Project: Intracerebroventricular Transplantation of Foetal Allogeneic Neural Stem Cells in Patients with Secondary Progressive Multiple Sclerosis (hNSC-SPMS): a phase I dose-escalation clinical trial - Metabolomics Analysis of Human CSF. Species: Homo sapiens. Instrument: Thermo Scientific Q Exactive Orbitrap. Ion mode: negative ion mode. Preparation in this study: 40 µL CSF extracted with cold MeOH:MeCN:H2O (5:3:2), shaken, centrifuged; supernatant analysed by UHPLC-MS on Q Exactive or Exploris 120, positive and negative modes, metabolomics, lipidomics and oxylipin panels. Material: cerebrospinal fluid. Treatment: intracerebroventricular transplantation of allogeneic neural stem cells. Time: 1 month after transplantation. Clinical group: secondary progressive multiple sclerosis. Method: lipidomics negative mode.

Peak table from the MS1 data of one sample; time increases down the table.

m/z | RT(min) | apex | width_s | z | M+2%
254.8651 | 0.95 | 1.2e4 | 24 | - | -
201.1240 | 0.95 | 8.5e3 | 5 | - | -
187.1334 | 0.95 | 8.4e3 | 6 | - | -
183.1383 | 0.95 | 8.4e3 | 6 | - | -
230.1299 | 0.96 | 9.8e3 | 24 | - | -
256.1304 | 0.96 | 9.5e3 | 7 | - | -
214.1891 | 0.96 | 7.7e3 | 5 | - | -
198.9050 | 0.96 | 2.2e4 | 40 | - | -
229.1444 | 0.96 | 8.2e3 | 5 | - | -
128.0341 | 0.97 | 9.4e3 | 8 | - | -
253.1196 | 0.97 | 7.6e3 | 5 | - | -
195.1385 | 0.98 | 9.6e3 | 5 | - | -
188.0924 | 0.98 | 7.5e3 | 2 | - | -
187.0618 | 0.98 | 7.4e3 | 5 | - | -
375.0248 | 0.98 | 1.0e4 | 8 | - | -
162.0188 | 0.98 | 7.9e3 | 10 | - | -
324.1931 | 0.98 | 7.0e3 | 3 | - | -
226.1560 | 0.99 | 8.9e3 | 17 | - | -
154.1058 | 0.99 | 8.5e3 | 6 | - | -
217.0980 | 0.99 | 8.3e3 | 6 | - | -
227.0219 | 0.99 | 7.6e3 | 3 | - | -
177.0856 | 0.99 | 6.3e3 | 4 | - | -
509.1191 | 1.00 | 1.1e4 | 10 | - | -
223.1336 | 1.00 | 1.1e4 | 6 | - | -
345.0347 | 1.01 | 1.1e4 | 12 | - | -
191.1014 | 1.01 | 7.6e3 | 3 | - | -
132.9223 | 1.01 | 7.3e3 | 6 | - | -
255.0548 | 1.02 | 1.1e4 | 6 | - | -
232.1553 | 1.02 | 9.5e3 | 5 | - | -
313.1774 | 1.02 | 6.8e3 | 3 | - | -
206.9421 | 1.02 | 9.7e3 | 13 | - | -
247.1452 | 1.02 | 8.6e3 | 5 | - | -
301.1445 | 1.02 | 7.0e3 | 3 | - | -
240.8707 | 1.03 | 3.1e4 | 39 | - | -
399.0402 | 1.03 | 1.1e4 | 4 | - | -
219.0072 | 1.03 | 8.4e3 | 3 | - | -
275.1145 | 1.04 | 3.6e4 | 27 | - | -
258.1359 | 1.05 | 9.1e3 | 5 | - | -
244.9976 | 1.05 | 7.7e3 | 4 | - | -
320.0340 | 1.06 | 7.6e3 | 4 | - | -
137.0345 | 1.06 | 7.5e3 | 3 | - | -
288.1819 | 1.07 | 9.4e3 | 2 | - | -
194.1181 | 1.08 | 1.2e4 | 31 | - | -
160.0971 | 1.08 | 1.1e4 | 33 | - | -
198.0769 | 1.08 | 9.6e3 | 4 | - | -
497.1673 | 1.08 | 9.5e3 | 2 | - | -
200.1733 | 1.09 | 1.1e4 | 33 | - | -
211.1085 | 1.10 | 5.9e4 | 65 | - | -
171.1383 | 1.10 | 5.6e4 | 58 | - | -
158.0715 | 1.10 | 1.6e4 | 42 | - | -
306.1827 | 1.10 | 1.5e4 | 38 | - | -
595.1007 | 1.10 | 1.4e4 | 38 | - | -
209.0669 | 1.10 | 1.3e4 | 17 | - | -
436.2059 | 1.10 | 1.2e4 | 10 | - | -
200.7254 | 1.10 | 1.2e4 | 4 | - | -
149.0598 | 1.10 | 1.1e4 | 31 | - | -
136.0393 | 1.10 | 7.2e3 | 6 | - | -
148.0758 | 1.11 | 3.4e4 | 43 | - | -
238.8702 | 1.11 | 2.7e4 | 36 | - | -
281.1512 | 1.11 | 1.8e4 | 2 | - | -
225.1603 | 1.11 | 1.7e4 | 52 | - | -
242.8731 | 1.11 | 1.7e4 | 3 | - | -
134.0460 | 1.11 | 1.7e4 | 24 | - | -
447.0823 | 1.11 | 1.5e4 | 21 | - | -
142.0863 | 1.11 | 1.4e4 | 53 | - | -
192.9800 | 1.11 | 1.4e4 | 2 | - | -
130.0861 | 1.11 | 1.1e4 | 11 | - | -
372.0662 | 1.11 | 9.8e3 | 12 | - | -
238.6714 | 1.11 | 1.1e5 | 4 | - | -
150.0663 | 1.11 | 1.1e5 | 47 | - | -
223.1201 | 1.11 | 7.1e4 | 4 | - | -
157.1225 | 1.11 | 6.9e4 | 56 | 1 | -
261.0420 | 1.11 | 6.9e4 | 5 | - | -
223.6762 | 1.11 | 6.0e4 | 5 | - | -
193.0977 | 1.11 | 5.6e4 | 95 | - | -
224.6704 | 1.11 | 3.6e4 | 5 | - | -
384.9499 | 1.11 | 3.0e4 | 4 | - | -
399.9448 | 1.11 | 2.7e4 | 4 | - | -
447.0645 | 1.11 | 2.5e4 | 9 | - | -
238.1559 | 1.11 | 2.3e4 | 61 | - | -
233.1292 | 1.11 | 2.3e4 | 15 | - | -
234.8718 | 1.11 | 2.3e4 | 39 | - | -
236.8703 | 1.11 | 2.1e4 | 2 | - | -
201.3225 | 1.11 | 1.8e4 | 4 | - | -
220.9955 | 1.11 | 1.8e4 | 33 | - | -
169.0610 | 1.11 | 1.7e4 | 46 | - | -
239.6684 | 1.11 | 1.7e4 | 3 | - | -
139.0503 | 1.11 | 1.6e4 | 43 | - | -
268.1669 | 1.11 | 1.5e4 | 12 | - | -
522.0836 | 1.11 | 1.3e4 | 46 | - | -
143.0815 | 1.11 | 1.2e4 | 44 | - | -
145.0607 | 1.11 | 1.2e4 | 3 | - | -
197.1174 | 1.11 | 1.1e4 | 11 | - | -
172.9932 | 1.11 | 1.1e4 | 8 | - | -
170.0716 | 1.11 | 9.6e3 | 5 | - | -
238.6775 | 1.12 | 7.2e4 | 2 | - | -
400.9448 | 1.12 | 6.0e4 | 6 | - | -
158.9381 | 1.12 | 3.9e4 | 27 | - | -
394.9461 | 1.12 | 3.6e4 | 4 | - | -
398.9441 | 1.12 | 3.2e4 | 7 | - | -
402.9467 | 1.12 | 3.0e4 | 3 | - | -
228.1237 | 1.12 | 2.6e4 | 25 | - | -
237.8711 | 1.12 | 2.3e4 | 33 | - | -
308.1620 | 1.12 | 2.0e4 | 42 | - | -
238.9564 | 1.12 | 1.8e4 | 6 | - | -
200.9032 | 1.12 | 1.6e4 | 53 | - | -
179.1180 | 1.12 | 1.6e4 | 22 | - | -
142.0497 | 1.12 | 1.0e4 | 3 | - | -
202.0288 | 1.13 | 6.4e4 | 8 | - | -
203.0289 | 1.13 | 5.3e4 | 81 | - | -
146.9649 | 1.13 | 5.3e4 | 9 | - | -
161.8932 | 1.13 | 5.0e4 | 12 | - | -
396.9441 | 1.13 | 2.5e4 | 3 | - | -
289.1673 | 1.13 | 2.3e4 | 50 | - | -
203.9043 | 1.13 | 2.1e4 | 7 | - | -
202.1078 | 1.13 | 1.8e4 | 20 | - | -
239.8715 | 1.13 | 1.5e4 | 39 | - | -
187.1081 | 1.13 | 1.3e4 | 17 | - | -
524.1346 | 1.13 | 1.1e4 | 3 | - | -
173.1036 | 1.13 | 1.1e4 | 9 | - | -
746.1384 | 1.13 | 1.0e4 | 24 | - | -
222.9355 | 1.13 | 5.2e4 | 5 | - | -
249.1239 | 1.13 | 2.4e4 | 5 | - | -
199.1084 | 1.13 | 1.8e4 | 60 | - | -
290.1516 | 1.13 | 1.4e4 | 17 | - | -
155.0703 | 1.13 | 1.1e4 | 3 | - | -
185.0824 | 1.13 | 8.6e3 | 5 | - | -
166.9742 | 1.13 | 8.3e3 | 3 | - | -
150.0662 | 1.14 | 9.8e4 | 3 | - | -
137.0708 | 1.14 | 9.7e4 | 2 | - | -
177.1025 | 1.14 | 3.3e4 | 75 | - | -
265.1557 | 1.14 | 2.7e4 | 22 | - | -
382.9494 | 1.14 | 2.1e4 | 4 | - | -
278.1511 | 1.14 | 2.0e4 | 4 | - | -
157.0610 | 1.14 | 1.6e4 | 39 | - | -
225.3827 | 1.14 | 1.4e4 | 2 | - | -
187.0976 | 1.14 | 1.2e4 | 22 | - | -
146.0812 | 1.14 | 1.0e4 | 3 | - | -
256.8658 | 1.15 | 2.8e4 | 6 | - | -
285.0266 | 1.15 | 2.0e4 | 7 | - | -
222.3159 | 1.15 | 2.0e4 | 4 | - | -
381.9507 | 1.15 | 1.7e4 | 6 | - | -
178.0867 | 1.15 | 1.7e4 | 17 | - | -
671.0992 | 1.15 | 1.5e4 | 8 | - | -
202.9870 | 1.15 | 6.4e4 | 100 | - | -
201.9039 | 1.15 | 2.5e4 | 49 | - | -
284.0304 | 1.15 | 1.7e4 | 12 | - | -
176.9798 | 1.15 | 1.2e4 | 4 | - | -
171.0768 | 1.16 | 1.6e4 | 55 | - | -
274.1566 | 1.16 | 1.6e4 | 12 | - | -
192.1021 | 1.16 | 1.4e4 | 23 | - | -
143.0452 | 1.17 | 7.4e4 | 16 | - | -
212.1036 | 1.17 | 3.0e4 | 61 | - | -
135.0440 | 1.17 | 1.5e4 | 51 | - | -
212.0752 | 1.17 | 1.2e4 | 6 | - | -
159.9382 | 1.17 | 9.8e3 | 3 | - | -
194.9051 | 1.17 | 4.0e4 | 44 | - | -
301.0057 | 1.17 | 3.2e4 | 9 | - | -
180.1135 | 1.17 | 2.1e4 | 56 | - | -
200.1282 | 1.17 | 1.9e4 | 5 | - | -
219.1248 | 1.17 | 1.8e4 | 11 | - | -
242.8732 | 1.17 | 1.7e4 | 8 | - | -
299.0509 | 1.17 | 1.4e4 | 7 | - | -
173.0923 | 1.17 | 1.4e4 | 27 | - | -
306.1822 | 1.17 | 1.4e4 | 8 | - | -
498.0943 | 1.17 | 1.1e4 | 3 | - | -
191.1007 | 1.17 | 9.6e3 | 3 | - | -
161.0711 | 1.18 | 3.0e4 | 96 | - | -
156.1021 | 1.18 | 1.5e4 | 46 | - | -
277.1667 | 1.18 | 1.3e4 | 9 | - | -
298.1770 | 1.18 | 1.2e4 | 5 | - | -
133.0760 | 1.18 | 1.1e4 | 6 | - | -
159.1016 | 1.19 | 1.2e4 | 23 | - | -
184.1167 | 1.19 | 9.9e3 | 6 | - | -
149.0710 | 1.19 | 8.1e4 | 51 | - | -
226.1197 | 1.19 | 1.9e4 | 55 | - | -
195.0771 | 1.19 | 1.7e4 | 59 | - | -
294.1826 | 1.19 | 1.6e4 | 7 | - | -
160.0871 | 1.19 | 1.5e4 | 3 | - | -
246.9815 | 1.19 | 1.4e4 | 4 | - | -
158.0713 | 1.19 | 1.1e4 | 3 | - | -
146.0235 | 1.19 | 1.1e4 | 10 | - | -
241.1097 | 1.19 | 1.1e4 | 6 | - | -
136.0393 | 1.19 | 1.1e4 | 2 | - | -
165.0853 | 1.19 | 1.1e4 | 5 | - | -
172.1415 | 1.19 | 1.0e4 | 2 | - | -
251.1400 | 1.20 | 1.6e4 | 13 | - | -
270.2523 | 1.20 | 1.6e4 | 7 | - | -
282.9948 | 1.20 | 1.4e4 | 4 | - | -
403.0535 | 1.20 | 1.2e4 | 7 | - | -
197.1538 | 1.20 | 1.1e4 | 4 | - | -
291.0075 | 1.20 | 1.0e4 | 7 | - | -
383.9499 | 1.20 | 8.6e3 | 2 | - | -
218.0937 | 1.21 | 1.8e4 | 11 | - | -
207.1135 | 1.21 | 5.7e4 | 64 | 1 | -
288.1817 | 1.21 | 1.3e4 | 3 | - | -
253.8664 | 1.21 | 1.3e4 | 4 | - | -
251.1512 | 1.21 | 1.2e4 | 7 | - | -
163.0503 | 1.21 | 9.2e3 | 5 | - | -
183.1132 | 1.22 | 8.8e4 | 113 | - | -
237.1361 | 1.22 | 1.3e4 | 6 | - | -
146.0813 | 1.22 | 1.1e4 | 9 | - | -
158.9745 | 1.23 | 8.1e4 | 17 | - | -
183.0768 | 1.23 | 2.2e4 | 60 | - | -
257.2396 | 1.23 | 2.0e4 | 9 | - | -
327.1929 | 1.23 | 1.3e4 | 4 | - | -
183.1380 | 1.23 | 1.2e4 | 7 | - | -
257.1753 | 1.23 | 1.0e4 | 2 | - | -
166.0613 | 1.23 | 1.0e4 | 2 | - | -
184.1084 | 1.23 | 1.6e4 | 53 | - | -
221.1040 | 1.23 | 1.1e4 | 4 | - | -
206.9424 | 1.23 | 9.3e3 | 3 | - | -
292.1669 | 1.24 | 1.5e4 | 3 | - | -
310.1775 | 1.24 | 1.4e4 | 7 | - | -
169.0860 | 1.24 | 1.3e4 | 10 | - | -
239.1401 | 1.25 | 2.9e4 | 62 | - | -
200.1283 | 1.25 | 1.5e4 | 12 | - | -
178.0612 | 1.25 | 1.0e4 | 7 | - | -
218.1292 | 1.26 | 1.7e4 | 8 | - | -
191.1283 | 1.26 | 1.5e4 | 47 | - | -
209.0671 | 1.26 | 1.4e4 | 7 | - | -
265.1309 | 1.26 | 1.1e4 | 4 | - | -
426.0220 | 1.26 | 1.0e4 | 3 | - | -
238.6769 | 1.26 | 2.3e4 | 3 | - | -
160.9345 | 1.26 | 1.5e4 | 27 | - | -
176.9801 | 1.26 | 1.1e4 | 4 | - | -
316.0753 | 1.26 | 8.5e3 | 4 | - | -
287.1518 | 1.27 | 1.6e4 | 4 | - | -
223.1328 | 1.27 | 1.6e4 | 2 | - | -
225.1852 | 1.27 | 1.2e4 | 5 | - | -
247.1200 | 1.27 | 1.2e4 | 6 | - | -
305.1620 | 1.27 | 8.5e3 | 2 | - | -
140.0706 | 1.27 | 8.2e4 | 61 | - | -
285.0649 | 1.27 | 1.5e4 | 3 | - | -
263.1402 | 1.27 | 1.5e4 | 7 | - | -
320.0332 | 1.27 | 1.4e4 | 4 | - | -
167.1179 | 1.27 | 1.3e4 | 12 | - | -
182.1176 | 1.27 | 1.2e4 | 10 | - | -
222.3164 | 1.27 | 1.1e4 | 3 | - | -
399.0402 | 1.27 | 1.0e4 | 7 | - | -
174.9916 | 1.28 | 2.4e4 | 39 | - | -
351.0345 | 1.28 | 1.6e4 | 7 | - | -
276.1715 | 1.28 | 1.5e4 | 6 | - | -
272.1505 | 1.28 | 1.4e4 | 3 | - | -
257.1509 | 1.29 | 2.5e4 | 6 | - | -
231.1342 | 1.29 | 1.5e4 | 5 | - | -
172.1415 | 1.29 | 1.4e4 | 3 | - | -
201.1030 | 1.29 | 1.3e4 | 9 | - | -
206.1178 | 1.29 | 1.3e4 | 11 | - | -
320.1978 | 1.29 | 9.7e3 | 4 | - | -
218.0061 | 1.29 | 6.0e4 | 102 | - | -
186.1129 | 1.29 | 2.6e4 | 56 | - | -
237.8711 | 1.29 | 1.9e4 | 6 | - | -
236.1043 | 1.29 | 1.9e4 | 10 | - | -
185.1285 | 1.29 | 1.4e4 | 3 | - | -
184.1168 | 1.29 | 1.0e4 | 2 | - | -
202.0287 | 1.30 | 6.4e4 | 6 | - | -
146.9649 | 1.30 | 6.4e4 | 12 | - | -
216.1236 | 1.30 | 2.0e4 | 59 | - | -
292.1669 | 1.30 | 1.8e4 | 6 | - | -
499.0901 | 1.30 | 1.7e4 | 15 | - | -
173.1176 | 1.30 | 1.6e4 | 21 | - | -
396.9441 | 1.30 | 1.4e4 | 3 | - | -
268.1665 | 1.30 | 1.4e4 | 9 | - | -
192.9806 | 1.30 | 1.3e4 | 12 | - | -
382.9486 | 1.30 | 1.3e4 | 3 | - | -
134.0600 | 1.30 | 1.3e4 | 36 | - | -
184.0097 | 1.30 | 1.0e4 | 11 | - | -
209.1290 | 1.31 | 6.4e4 | 98 | - | -
211.1448 | 1.31 | 4.0e4 | 71 | - | -
375.0245 | 1.31 | 3.5e4 | 10 | - | -
308.1618 | 1.31 | 2.1e4 | 12 | - | -
299.0508 | 1.31 | 1.9e4 | 5 | - | -
267.1356 | 1.31 | 1.6e4 | 9 | - | -
149.0597 | 1.31 | 9.9e3 | 11 | - | -
141.0738 | 1.31 | 9.4e3 | 8 | - | -
239.4460 | 1.31 | 1.0e5 | 4 | - | -
158.9745 | 1.31 | 9.2e4 | 5 | - | -
284.1619 | 1.31 | 3.1e4 | 33 | - | -
174.1128 | 1.31 | 2.1e4 | 55 | - | -
238.9900 | 1.31 | 1.8e4 | 9 | - | -
126.0548 | 1.31 | 1.5e4 | 18 | - | -
156.1021 | 1.31 | 1.4e4 | 8 | - | -
344.9988 | 1.31 | 1.3e4 | 6 | - | -
298.1769 | 1.31 | 1.3e4 | 3 | - | -
316.0574 | 1.32 | 1.7e4 | 5 | - | -
237.8717 | 1.32 | 1.6e4 | 7 | - | -
182.1008 | 1.32 | 1.5e4 | 3 | - | -
327.1928 | 1.32 | 1.4e4 | 2 | - | -
180.8584 | 1.32 | 1.1e4 | 4 | - | -
189.0668 | 1.32 | 9.9e3 | 3 | - | -
137.0344 | 1.32 | 8.5e3 | 7 | - | -
248.0794 | 1.33 | 4.9e4 | 19 | - | -
235.1449 | 1.33 | 2.3e4 | 56 | - | -
329.0215 | 1.33 | 2.1e4 | 23 | - | -
522.0834 | 1.33 | 2.0e4 | 8 | - | -
204.9401 | 1.33 | 1.4e4 | 7 | - | -
186.1574 | 1.33 | 1.1e4 | 4 | - | -
136.0392 | 1.33 | 5.4e3 | 4 | - | -
163.0867 | 1.33 | 7.2e4 | 2 | - | -
447.1343 | 1.33 | 5.9e4 | 6 | - | -
255.1346 | 1.33 | 4.4e4 | 11 | - | -
223.1079 | 1.33 | 2.7e4 | 3 | - | -
196.0973 | 1.33 | 2.5e4 | 32 | - | -
280.1666 | 1.33 | 2.3e4 | 7 | - | -
301.1443 | 1.33 | 2.1e4 | 6 | - | -
255.1718 | 1.33 | 1.6e4 | 10 | - | -
194.0815 | 1.33 | 1.6e4 | 7 | - | -
301.0411 | 1.33 | 1.5e4 | 2 | - | -
183.1380 | 1.33 | 1.2e4 | 6 | - | -
129.0544 | 1.33 | 1.2e4 | 9 | - | -
138.0742 | 1.33 | 1.2e4 | 28 | - | -
131.0353 | 1.33 | 7.0e3 | 2 | - | -
238.8705 | 1.34 | 2.2e4 | 5 | - | -
192.9805 | 1.34 | 1.2e4 | 3 | - | -
141.0525 | 1.34 | 9.1e3 | 4 | - | -
159.0140 | 1.35 | 4.3e4 | 52 | - | -
255.0548 | 1.35 | 2.5e4 | 12 | - | -
257.2394 | 1.35 | 1.7e4 | 5 | - | -
203.9043 | 1.35 | 1.7e4 | 11 | - | -
225.7570 | 1.35 | 1.6e4 | 9 | - | -
249.1238 | 1.35 | 1.6e4 | 5 | - | -
358.0139 | 1.35 | 1.5e4 | 5 | - | -
187.1079 | 1.35 | 1.4e4 | 5 | - | -
146.0600 | 1.35 | 1.1e4 | 3 | - | -
270.1465 | 1.35 | 3.0e4 | 9 | - | -
223.1326 | 1.35 | 2.9e4 | 4 | - | -
242.2207 | 1.35 | 2.6e4 | 59 | - | -
245.1508 | 1.35 | 1.8e4 | 32 | - | -
256.8658 | 1.35 | 1.8e4 | 5 | - | -
200.1731 | 1.35 | 1.7e4 | 16 | - | -
138.0662 | 1.35 | 1.2e4 | 2 | - | -
134.8934 | 1.35 | 1.1e4 | 2 | - | -
158.0712 | 1.35 | 1.1e4 | 5 | - | -
166.9742 | 1.35 | 9.1e3 | 4 | - | -
160.0869 | 1.35 | 8.3e3 | 2 | - | -
297.2437 | 1.36 | 2.9e4 | 10 | - | -
399.0401 | 1.36 | 2.0e4 | 4 | - | -
353.0137 | 1.36 | 1.7e4 | 3 | - | -
399.0276 | 1.36 | 1.6e4 | 5 | - | -
145.0759 | 1.36 | 1.5e4 | 6 | - | -
301.0057 | 1.37 | 2.6e4 | 3 | - | -
206.1291 | 1.37 | 1.9e4 | 5 | - | -
244.9979 | 1.37 | 1.9e4 | 2 | - | -
179.1013 | 1.37 | 1.4e4 | 4 | - | -
422.8536 | 1.37 | 1.2e4 | 5 | - | -
226.9869 | 1.37 | 8.6e4 | 6 | - | -
377.0581 | 1.37 | 4.2e4 | 4 | - | -
231.1340 | 1.37 | 1.9e4 | 4 | - | -
169.0859 | 1.37 | 1.8e4 | 14 | - | -
259.1205 | 1.37 | 1.5e4 | 4 | - | -
160.0971 | 1.37 | 1.4e4 | 8 | - | -
154.9461 | 1.37 | 1.1e4 | 4 | - | -
128.0706 | 1.37 | 8.1e3 | 4 | - | -
158.9745 | 1.38 | 9.8e4 | 5 | - | -
281.2490 | 1.38 | 2.4e4 | 24 | - | -
134.0599 | 1.38 | 1.6e4 | 4 | - | -
431.1236 | 1.38 | 1.6e4 | 5 | - | -
224.1403 | 1.39 | 4.1e4 | 105 | - | -
185.1176 | 1.39 | 3.6e4 | 121 | - | -
211.1332 | 1.39 | 2.1e4 | 23 | - | -
213.1241 | 1.39 | 1.9e4 | 5 | - | -
447.0818 | 1.39 | 1.6e4 | 9 | - | -
282.9947 | 1.39 | 1.5e4 | 8 | - | -
128.0340 | 1.39 | 1.4e4 | 3 | - | -
168.0768 | 1.39 | 1.2e4 | 2 | - | -
146.0813 | 1.39 | 1.0e4 | 4 | - | -
181.0611 | 1.39 | 9.7e3 | 5 | - | -
159.8928 | 1.39 | 5.5e4 | 19 | - | -
148.0757 | 1.39 | 5.1e4 | 22 | - | -
201.0614 | 1.39 | 3.6e4 | 42 | - | -
255.1965 | 1.39 | 3.1e4 | 54 | - | -
264.1350 | 1.39 | 1.8e4 | 3 | - | -
202.1077 | 1.39 | 1.5e4 | 2 | - | -
316.0576 | 1.39 | 1.5e4 | 3 | - | -
185.1285 | 1.39 | 1.4e4 | 4 | - | -
289.1669 | 1.39 | 1.4e4 | 4 | - | -
167.1179 | 1.39 | 1.3e4 | 3 | - | -
169.0608 | 1.39 | 1.1e4 | 4 | - | -
145.0508 | 1.39 | 1.0e4 | 4 | - | -
158.0352 | 1.39 | 1.0e4 | 6 | - | -
138.0912 | 1.39 | 7.2e3 | 3 | - | -
286.1665 | 1.40 | 2.5e4 | 22 | - | -
508.1216 | 1.40 | 2.3e4 | 3 | - | -
236.9708 | 1.40 | 2.2e4 | 21 | - | -
375.0424 | 1.40 | 1.9e4 | 12 | - | -
154.0500 | 1.40 | 1.9e4 | 59 | - | -
351.0346 | 1.40 | 1.3e4 | 2 | - | -
185.0814 | 1.40 | 1.3e4 | 4 | - | -
198.9050 | 1.40 | 1.2e4 | 3 | - | -
179.9050 | 1.40 | 8.3e3 | 1 | - | -
137.0709 | 1.41 | 9.2e4 | 5 | - | -
162.8925 | 1.41 | 6.8e4 | 15 | - | -
157.0347 | 1.41 | 3.8e4 | 91 | - | -
157.0609 | 1.41 | 1.6e4 | 12 | - | -
134.0460 | 1.41 | 1.6e4 | 10 | - | -
270.2522 | 1.41 | 1.4e4 | 2 | - | -
498.0946 | 1.41 | 1.3e4 | 3 | - | -
162.0187 | 1.41 | 1.3e4 | 4 | - | -
193.1085 | 1.41 | 1.3e4 | 2 | - | -
